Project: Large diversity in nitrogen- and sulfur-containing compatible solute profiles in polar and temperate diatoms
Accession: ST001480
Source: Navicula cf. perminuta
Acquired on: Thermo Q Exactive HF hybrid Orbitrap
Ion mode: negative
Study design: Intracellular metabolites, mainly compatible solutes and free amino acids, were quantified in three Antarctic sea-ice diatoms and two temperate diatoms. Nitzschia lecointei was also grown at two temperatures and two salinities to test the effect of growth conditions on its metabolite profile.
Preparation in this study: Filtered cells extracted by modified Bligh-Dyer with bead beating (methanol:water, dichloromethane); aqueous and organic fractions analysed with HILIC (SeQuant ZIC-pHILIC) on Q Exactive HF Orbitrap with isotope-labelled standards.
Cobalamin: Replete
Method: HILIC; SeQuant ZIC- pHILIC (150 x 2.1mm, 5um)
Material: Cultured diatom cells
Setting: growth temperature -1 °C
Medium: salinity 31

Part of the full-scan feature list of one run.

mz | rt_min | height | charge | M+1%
154.087 | 7.80 | 1.1e5 | - | -
352.007 | 7.80 | 1.0e5 | - | -
171.831 | 7.82 | 2.6e5 | - | -
72.992 | 7.82 | 1.6e5 | - | -
131.083 | 7.82 | 1.5e5 | - | -
114.019 | 7.82 | 1.0e5 | - | -
169.833 | 7.83 | 5.4e5 | - | -
120.056 | 7.83 | 4.3e5 | - | -
167.836 | 7.83 | 4.0e5 | - | -
92.024 | 7.83 | 2.8e5 | - | -
110.035 | 7.83 | 1.6e5 | - | -
111.055 | 7.83 | 9.2e4 | - | -
138.066 | 7.83 | 7.3e4 | - | -
145.051 | 7.85 | 5.4e5 | - | -
133.051 | 7.85 | 4.0e5 | - | -
157.051 | 7.85 | 3.6e5 | - | -
134.035 | 7.85 | 3.1e5 | - | -
118.040 | 7.85 | 2.4e5 | - | -
163.062 | 7.85 | 1.9e5 | - | -
186.078 | 7.85 | 1.8e5 | - | -
147.067 | 7.85 | 1.7e5 | - | -
81.045 | 7.85 | 1.7e5 | - | -
144.056 | 7.85 | 1.6e5 | - | -
68.013 | 7.85 | 1.4e5 | - | -
99.019 | 7.85 | 8.9e4 | - | -
164.035 | 7.86 | 1.9e5 | - | -
164.011 | 7.86 | 1.1e5 | - | -
311.169 | 7.86 | 8.9e4 | - | -
115.039 | 7.86 | 7.9e4 | - | -
116.071 | 7.88 | 6.1e5 | - | -
272.081 | 7.88 | 2.7e5 | - | -
60.979 | 7.88 | 2.1e5 | - | -
354.005 | 7.88 | 1.3e5 | - | -
143.107 | 7.88 | 1.3e5 | - | -
84.008 | 7.88 | 1.2e5 | - | -
161.045 | 7.88 | 1.0e5 | - | -
102.055 | 7.89 | 2.5e5 | - | -
61.005 | 7.89 | 2.0e5 | - | -
178.071 | 7.92 | 4.2e5 | - | -
197.995 | 7.92 | 1.2e5 | - | -
61.017 | 7.93 | 6.1e5 | - | -
111.019 | 7.93 | 6.2e4 | - | -
430.086 | 7.95 | 2.6e5 | - | -
89.023 | 7.95 | 1.3e5 | - | -
61.009 | 7.95 | 1.3e5 | - | -
195.998 | 7.95 | 1.2e5 | - | -
154.899 | 7.95 | 1.2e5 | - | -
155.102 | 7.95 | 1.0e5 | - | -
60.983 | 7.96 | 7.3e5 | - | -
154.044 | 7.96 | 2.8e5 | - | -
61.017 | 7.96 | 2.5e5 | - | -
118.040 | 7.96 | 1.3e5 | - | -
171.067 | 7.98 | 1.9e5 | - | -
150.066 | 7.98 | 1.5e5 | - | -
170.832 | 7.98 | 1.4e5 | - | -
92.927 | 7.99 | 6.3e5 | - | -
134.864 | 7.99 | 4.8e5 | - | -
169.097 | 7.99 | 1.1e5 | - | -
87.044 | 7.99 | 9.7e4 | - | -
309.050 | 8.01 | 1.4e5 | - | -
173.828 | 8.01 | 9.3e4 | - | -
60.869 | 8.03 | 3.4e5 | - | -
203.082 | 8.03 | 2.0e5 | - | -
138.874 | 8.04 | 9.2e4 | - | -
115.075 | 8.04 | 8.5e4 | - | -
60.957 | 8.05 | 1.7e5 | - | -
110.925 | 8.05 | 1.1e5 | - | -
88.987 | 8.05 | 8.5e4 | - | -
155.500 | 8.07 | 1.1e5 | - | -
143.107 | 8.07 | 8.6e4 | - | -
168.836 | 8.07 | 7.9e4 | - | -
439.071 | 8.08 | 1.6e5 | - | -
312.015 | 8.08 | 8.9e4 | - | -
514.127 | 8.10 | 1.1e5 | - | -
210.931 | 8.12 | 1.3e5 | - | -
208.934 | 8.13 | 3.8e5 | - | -
148.952 | 8.13 | 8.4e4 | - | -
232.925 | 8.13 | 7.7e4 | - | -
238.085 | 8.13 | 7.4e4 | - | -
109.040 | 8.15 | 4.9e5 | - | -
212.960 | 8.15 | 4.1e5 | - | -
145.051 | 8.15 | 3.7e5 | - | -
91.029 | 8.15 | 3.6e5 | - | -
65.013 | 8.15 | 3.5e5 | - | -
92.024 | 8.15 | 3.0e5 | - | -
68.013 | 8.15 | 2.0e5 | - | -
124.051 | 8.15 | 1.4e5 | - | -
72.992 | 8.15 | 1.3e5 | - | -
65.997 | 8.15 | 1.3e5 | - | -
95.024 | 8.15 | 1.2e5 | - | -
125.035 | 8.15 | 1.2e5 | - | -
138.066 | 8.15 | 9.7e4 | - | -
87.044 | 8.15 | 9.4e4 | - | -
84.008 | 8.15 | 8.6e4 | - | -
270.111 | 8.15 | 8.2e4 | - | -
82.029 | 8.16 | 1.8e5 | - | -
148.051 | 8.16 | 1.7e5 | - | -
110.035 | 8.16 | 1.3e5 | - | -
81.045 | 8.16 | 1.0e5 | - | -
96.008 | 8.16 | 9.1e4 | - | -
